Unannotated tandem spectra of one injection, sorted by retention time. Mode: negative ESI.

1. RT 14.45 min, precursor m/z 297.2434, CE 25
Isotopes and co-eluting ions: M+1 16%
87.6539 0.05; 297.2431 1.00

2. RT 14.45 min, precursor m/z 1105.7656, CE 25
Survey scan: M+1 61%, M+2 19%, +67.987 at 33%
77.9748 0.05; 180.0994 0.05; 279.2331 0.82; 281.2179 0.05; 281.2487 1.00; 283.2645 0.13; 319.7228 0.05; 1037.7786 0.77

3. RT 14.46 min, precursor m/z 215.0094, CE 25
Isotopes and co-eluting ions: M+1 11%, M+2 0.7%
214.9597 0.01; 215.0093 1.00; 215.0485 0.01; 215.0574 0.01; 215.1275 0.01

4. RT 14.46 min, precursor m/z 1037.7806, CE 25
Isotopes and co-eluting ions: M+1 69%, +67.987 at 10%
279.2328 0.99; 281.2485 1.00; 283.2641 0.18; 1037.7806 0.52

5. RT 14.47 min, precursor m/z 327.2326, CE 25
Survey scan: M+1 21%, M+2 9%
75.0076 0.23; 158.9134 0.15; 198.2045 0.16; 265.0884 0.16; 283.2429 0.43; 301.2141 0.33; 301.2486 0.21; 327.2294 1.00

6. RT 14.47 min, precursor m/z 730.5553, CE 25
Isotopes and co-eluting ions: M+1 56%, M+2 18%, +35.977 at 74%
78.9177 0.08; 80.9157 1.00; 118.1541 0.05; 238.1359 0.05; 301.2335 0.06; 344.9833 0.05; 649.6094 0.06

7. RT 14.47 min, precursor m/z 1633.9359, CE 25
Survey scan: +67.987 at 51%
92.5496 0.23; 120.0385 0.22; 279.2312 1.00; 301.2344 0.65; 327.2319 0.30; 341.2243 0.22; 369.5573 0.27; 415.2273 0.32; 419.6217 0.23; 653.4762 0.25; 901.4414 0.37; 1020.3210 0.24; 1498.3042 0.25; 1566.9323 0.62

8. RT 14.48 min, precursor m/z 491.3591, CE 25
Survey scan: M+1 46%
98.9616 0.77; 240.2427 0.92; 301.2320 1.00; 419.1951 0.98; 467.2243 0.96

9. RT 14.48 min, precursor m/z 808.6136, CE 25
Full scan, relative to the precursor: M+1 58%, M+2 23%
100.9323 0.10; 115.9197 1.00; 158.9746 0.79

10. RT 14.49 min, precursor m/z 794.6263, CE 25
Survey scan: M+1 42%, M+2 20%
115.9201 0.04; 219.0648 0.04; 269.0705 0.04; 301.2330 0.09; 764.5731 0.13; 779.5980 1.00; 794.6251 0.70

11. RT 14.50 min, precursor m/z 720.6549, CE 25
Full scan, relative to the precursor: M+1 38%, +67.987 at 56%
119.9086 0.19; 282.2862 0.25; 301.2281 0.31; 312.2187 0.23; 674.6442 1.00

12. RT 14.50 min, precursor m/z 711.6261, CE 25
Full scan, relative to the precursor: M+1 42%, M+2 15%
110.9394 1.00; 197.2326 0.82; 221.2414 0.92

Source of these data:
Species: Mus musculus
Instrument: Thermo Q Exactive Plus Orbitrap
Method: negative mode, reversed phase C18
Genotype: wild type
Time: 3 h NAC
Treatment: 24 h fasting then N-acetylcysteine
Material: liver
Run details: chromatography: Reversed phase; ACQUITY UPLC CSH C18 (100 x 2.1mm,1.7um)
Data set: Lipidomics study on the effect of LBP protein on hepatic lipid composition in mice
